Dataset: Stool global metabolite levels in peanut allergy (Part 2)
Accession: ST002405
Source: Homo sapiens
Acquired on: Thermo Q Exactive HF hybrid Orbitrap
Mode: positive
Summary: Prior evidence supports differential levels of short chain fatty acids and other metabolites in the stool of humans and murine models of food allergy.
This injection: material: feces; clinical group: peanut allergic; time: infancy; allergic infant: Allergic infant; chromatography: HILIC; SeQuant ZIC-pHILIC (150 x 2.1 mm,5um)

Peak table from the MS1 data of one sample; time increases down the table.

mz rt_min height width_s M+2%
229.081 10.97 3.1e5 13 -
178.071 10.97 3.0e5 15 -
223.107 10.97 2.5e5 14 -
163.133 10.97 1.9e5 18 -
214.092 10.97 1.7e5 55 -
114.055 10.97 1.6e5 11 -
210.080 10.97 1.6e5 15 -
113.108 10.97 1.5e5 22 -
305.136 10.97 1.3e5 18 -
232.119 10.97 1.2e5 21 -
86.097 10.97 1.2e5 21 -
90.092 10.97 1.1e5 17 -
180.160 10.97 1.0e5 11 -
174.051 10.97 1.0e5 11 -
227.073 10.97 9.8e4 10 -
280.083 10.97 8.8e4 10 -
118.080 10.99 6.1e5 12 -
209.093 10.99 5.8e5 14 -
294.117 10.99 4.4e5 18 -
191.078 10.99 2.9e5 14 -
223.108 10.99 2.8e5 14 -
140.035 10.99 2.6e5 7 -
305.132 10.99 2.0e5 7 -
171.150 10.99 1.9e5 14 -
130.087 10.99 1.5e5 10 -
155.614 10.99 1.5e5 16 -
202.229 10.99 1.0e5 48 -
231.146 10.99 1.0e5 12 -
311.145 10.99 9.5e4 15 -
289.102 10.99 9.4e4 13 -
294.119 11.01 4.7e5 15 -
206.103 11.01 3.4e5 15 -
171.113 11.01 2.7e5 25 -
229.083 11.01 2.5e5 16 -
205.082 11.01 1.9e5 19 -
107.066 11.01 1.7e5 7 -
334.158 11.01 1.5e5 10 -
186.076 11.01 1.5e5 12 -
276.118 11.01 1.4e5 26 -
168.102 11.01 1.4e5 15 -
174.076 11.01 1.3e5 10 -
86.097 11.01 1.2e5 28 -
166.087 11.01 1.1e5 45 -
156.147 11.01 9.9e4 15 -
131.046 11.01 9.9e4 10 -
232.081 11.01 9.4e4 7 -
213.060 11.01 9.3e4 14 -
148.097 11.01 8.9e4 7 -
280.091 11.04 5.3e5 12 -
250.093 11.04 3.4e5 16 -
168.102 11.04 1.7e5 18 -
228.109 11.04 1.6e5 18 -
231.144 11.04 1.5e5 10 -
111.056 11.04 1.4e5 8 -
323.144 11.04 1.2e5 8 -
201.038 11.04 1.1e5 14 -
90.071 11.04 1.1e5 9 -
90.040 11.06 5.2e5 6 -
280.093 11.06 4.0e5 17 -
250.091 11.06 2.7e5 23 -
187.070 11.06 1.3e5 10 -
104.108 11.06 1.2e5 11 -
334.163 11.06 1.1e5 8 -
186.077 11.09 1.8e5 5 -
533.137 11.09 1.4e5 14 -
147.085 11.09 1.4e5 11 -
268.104 11.09 1.1e5 14 -
224.114 11.11 4.8e5 18 -
220.082 11.11 3.3e5 18 -
220.081 11.11 2.4e5 18 -
159.077 11.11 2.0e5 17 -
191.078 11.11 2.0e5 8 -
258.186 11.11 1.7e5 15 -
192.124 11.11 1.4e5 16 -
90.259 11.11 1.2e5 5 -
268.101 11.11 1.2e5 13 -
228.107 11.11 1.1e5 18 -
533.143 11.13 1.1e5 11 -
264.195 11.15 2.0e5 15 -
128.071 11.15 1.2e5 29 -
302.116 11.15 9.5e4 19 -
233.064 11.18 4.1e5 15 -
132.102 11.18 3.1e5 8 -
161.092 11.18 3.0e5 34 -
150.076 11.18 2.1e5 7 -
264.198 11.18 1.7e5 11 -
246.096 11.18 1.6e5 17 -
162.077 11.18 1.4e5 14 -
89.853 11.18 1.3e5 10 -
171.150 11.20 1.5e5 15 -
90.065 11.20 1.3e5 12 -
147.085 11.20 1.1e5 7 -
155.155 11.20 9.2e4 15 -
90.072 11.23 4.7e5 11 -
279.126 11.23 4.6e5 12 -
229.129 11.23 4.1e5 18 -
203.103 11.23 3.7e5 23 -
305.086 11.23 3.4e5 23 -
233.062 11.23 2.7e5 15 -
317.195 11.23 2.1e5 17 -
